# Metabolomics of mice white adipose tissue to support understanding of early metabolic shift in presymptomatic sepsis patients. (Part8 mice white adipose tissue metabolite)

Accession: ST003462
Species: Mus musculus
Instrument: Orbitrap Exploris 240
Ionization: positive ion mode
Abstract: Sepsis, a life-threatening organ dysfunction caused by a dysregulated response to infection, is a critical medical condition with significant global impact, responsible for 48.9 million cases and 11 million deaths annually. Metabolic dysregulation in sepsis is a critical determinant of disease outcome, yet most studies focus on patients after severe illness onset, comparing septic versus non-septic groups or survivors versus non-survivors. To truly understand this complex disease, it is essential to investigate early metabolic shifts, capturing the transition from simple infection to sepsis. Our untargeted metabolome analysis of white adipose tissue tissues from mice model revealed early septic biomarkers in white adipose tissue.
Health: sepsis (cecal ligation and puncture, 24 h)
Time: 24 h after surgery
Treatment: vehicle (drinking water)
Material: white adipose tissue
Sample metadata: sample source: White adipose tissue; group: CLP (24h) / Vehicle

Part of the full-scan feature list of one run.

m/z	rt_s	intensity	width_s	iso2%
880.212	410	1.7e5	3	-
350.218	410	1.5e5	3	-
666.391	410	1.4e5	5	-
703.015	410	9.4e4	3	-
213.112	410	8.5e4	13	-
188.128	411	7.3e5	4	-
279.170	411	6.9e5	5	-
714.902	411	4.5e5	3	-
803.589	411	4.3e5	3	-
153.091	411	3.5e5	6	-
803.447	411	3.2e5	4	-
152.107	411	3.1e5	4	-
284.207	411	3.0e5	3	-
703.266	411	2.8e5	4	-
202.144	411	2.3e5	5	-
123.080	411	2.1e5	34	-
142.123	411	2.1e5	3	-
135.080	411	1.8e5	4	-
804.019	411	1.8e5	3	-
937.351	411	1.7e5	3	-
203.128	411	1.3e5	3	-
937.186	411	1.2e5	3	-
184.133	411	1.1e5	7	-
97.101	411	9.3e4	6	-
182.118	411	8.0e4	3	-
759.169	411	7.2e4	3	-
139.112	411	6.7e4	3	-
803.732	411	3.2e5	3	-
803.876	411	3.2e5	3	-
867.320	411	3.2e5	3	-
232.154	411	2.9e5	3	-
703.392	411	2.6e5	3	-
214.144	411	2.2e5	3	-
211.133	411	2.2e5	9	-
703.516	411	1.8e5	3	-
154.123	411	1.5e5	9	-
703.142	411	1.5e5	3	-
181.084	411	1.4e5	3	-
446.296	411	1.4e5	3	-
159.102	411	1.3e5	4	-
93.070	411	8.8e4	18	-
121.101	411	8.3e4	11	-
229.143	411	7.4e4	3	-
151.075	411	7.3e4	11	-
780.889	412	4.8e5	3	-
780.689	412	4.3e5	3	-
780.790	412	3.9e5	3	-
867.207	412	3.8e5	4	-
780.589	412	3.6e5	3	-
867.430	412	3.3e5	3	-
780.489	412	2.8e5	3	-
867.542	412	2.6e5	3	-
186.149	412	2.4e5	5	-
187.133	412	1.9e5	4	-
867.764	412	1.5e5	3	-
119.086	412	9.1e4	3	-
67.054	412	8.7e4	4	-
109.101	413	6.1e5	5	-
326.709	413	5.6e5	3	-
364.225	413	4.9e5	3	-
287.148	413	1.4e5	10	-
255.121	413	1.1e5	5	-
197.117	413	7.6e4	11	-
149.023	413	6.4e5	3	-
786.085	413	2.7e5	5	-
372.259	413	2.3e5	4	-
245.150	414	5.5e5	3	-
95.085	414	4.6e5	7	-
140.107	414	4.5e5	3	-
241.068	414	4.0e5	3	-
785.931	414	3.5e5	3	-
84.960	414	2.1e5	102	-
237.170	414	1.9e5	9	-
386.239	415	6.6e5	3	-
316.223	415	1.3e5	4	-
193.122	415	9.1e4	7	-
696.438	415	6.9e5	3	-
234.134	415	6.9e5	3	-
357.236	415	5.5e5	3	-
348.723	415	5.4e5	3	-
785.088	415	3.7e5	3	-
239.089	415	3.6e5	3	-
155.070	415	2.4e5	3	-
592.357	415	1.9e5	3	-
837.174	416	7.4e5	3	-
837.424	416	6.5e5	3	-
784.160	416	3.2e5	2	-
837.675	416	3.2e5	3	-
783.911	416	3.2e5	3	-
408.252	417	6.0e5	3	-
87.044	417	4.1e5	3	-
136.076	417	4.0e5	3	-
733.086	417	3.4e5	3	-
298.163	417	3.0e5	3	-
673.848	417	2.9e5	3	-
812.420	417	1.8e5	3	-
208.133	417	1.6e5	5	-
416.285	417	1.5e5	3	-
213.160	417	1.0e5	12	-
379.249	417	7.3e5	3	-
